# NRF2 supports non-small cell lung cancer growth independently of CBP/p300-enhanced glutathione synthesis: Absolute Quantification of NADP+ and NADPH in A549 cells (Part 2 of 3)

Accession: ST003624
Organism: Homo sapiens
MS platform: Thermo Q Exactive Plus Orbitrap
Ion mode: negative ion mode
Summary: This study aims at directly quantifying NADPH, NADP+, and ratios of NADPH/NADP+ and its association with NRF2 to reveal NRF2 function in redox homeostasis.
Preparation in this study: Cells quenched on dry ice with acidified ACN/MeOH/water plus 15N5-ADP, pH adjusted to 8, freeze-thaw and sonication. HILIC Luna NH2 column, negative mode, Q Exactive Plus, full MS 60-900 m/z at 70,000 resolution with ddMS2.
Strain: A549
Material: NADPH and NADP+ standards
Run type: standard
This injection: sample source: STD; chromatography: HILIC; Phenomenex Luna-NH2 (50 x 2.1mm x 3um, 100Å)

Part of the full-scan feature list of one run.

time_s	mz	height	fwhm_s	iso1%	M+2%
41	187.061	5.8e4	3	-	-
41	264.946	5.7e4	23	-	-
41	407.281	5.5e4	5	-	-
41	195.066	5.4e4	3	-	-
41	183.066	5.3e4	2	-	-
41	151.040	5.2e4	7	-	-
41	248.080	4.8e4	7	-	-
41	173.045	4.7e4	3	-	-
41	169.015	4.6e4	4	-	-
41	245.046	4.1e4	3	-	-
41	223.061	4.0e4	3	-	-
41	110.025	3.4e4	4	-	-
41	177.092	3.2e4	3	-	-
42	83.025	8.4e5	3	-	-
42	359.015	2.7e5	5	23	-
42	179.035	1.9e5	3	-	-
42	442.980	1.7e5	5	-	-
42	219.999	1.4e5	7	25	-
42	135.046	1.3e5	3	-	-
42	204.992	8.2e4	8	-	-
42	209.045	6.7e4	5	-	-
42	128.036	6.5e4	7	-	-
42	231.019	6.3e4	9	-	-
42	177.019	6.1e4	3	-	-
42	184.010	6.0e4	8	-	-
42	346.961	5.2e4	2	-	-
42	167.035	5.2e4	5	-	-
42	318.966	5.1e4	2	-	-
42	177.056	5.1e4	3	-	-
42	71.014	5.1e4	7	-	-
42	219.066	4.9e4	2	-	-
42	204.983	4.7e4	5	-	-
42	344.999	4.6e4	4	-	-
42	147.046	4.4e4	5	-	-
42	153.020	4.3e4	3	-	-
42	185.046	4.2e4	3	-	-
42	181.051	4.0e4	4	-	-
42	201.979	4.0e4	4	-	-
42	162.020	3.8e4	2	-	-
42	132.982	1.2e6	17	-	-
42	96.976	1.7e5	42	-	-
42	133.992	1.6e5	3	-	-
42	600.952	6.6e4	2	-	-
42	207.012	5.2e4	3	-	-
42	155.035	4.7e4	2	-	-
42	796.936	4.7e4	2	-	-
42	441.018	4.4e4	7	-	-
42	161.025	4.1e4	3	-	-
42	110.958	3.6e4	6	-	-
42	560.990	3.5e4	3	-	-
42	66.012	3.3e4	4	-	-
42	107.051	3.3e4	3	-	-
42	199.062	2.8e4	3	-	-
42	360.977	7.4e5	4	12	-
42	532.982	2.9e5	4	20	-
42	378.985	2.3e5	5	15	-
42	224.993	2.0e5	8	-	-
42	188.972	1.6e5	7	-	-
42	235.083	1.3e5	17	-	-
42	158.046	1.2e5	11	-	-
42	66.010	1.1e5	3	-	-
42	638.946	1.0e5	5	-	-
42	562.961	9.5e4	4	-	-
42	720.949	7.4e4	4	-	-
42	714.933	6.2e4	3	-	-
42	210.008	5.5e4	10	-	-
42	478.986	5.1e4	4	-	-
42	270.975	4.8e4	10	-	-
42	559.951	4.8e4	3	-	-
42	194.956	3.8e4	4	-	-
43	538.999	4.0e5	7	18	-
43	614.985	1.7e5	4	-	-
43	178.985	1.6e5	7	-	-
43	126.905	1.5e5	15	-	-
43	644.963	1.2e5	26	-	-
43	376.998	1.1e5	5	-	-
43	192.959	8.8e4	6	-	-
43	143.072	6.8e4	5	-	-
43	165.056	6.2e4	8	-	-
43	696.988	5.9e4	5	-	-
43	137.025	5.7e4	10	-	-
43	157.036	5.5e4	13	-	-
43	285.994	5.4e4	12	-	-
43	662.908	5.0e4	2	-	-
43	202.978	4.6e4	3	-	-
43	802.952	4.6e4	6	-	-
43	622.005	4.4e4	4	-	-
43	518.966	3.9e4	4	-	-
43	364.970	3.6e4	1	-	-
43	200.110	3.5e4	3	-	-
43	73.030	5.9e5	6	-	-
43	115.040	1.6e5	11	-	-
43	202.030	7.0e4	3	-	-
43	160.019	6.0e4	5	-	-
43	556.944	5.0e4	6	-	-
43	160.912	4.5e4	11	-	-
43	161.061	4.0e4	2	-	-
43	137.987	3.4e4	13	-	-
43	125.061	2.9e4	3	-	-
43	89.025	1.9e5	150	-	-
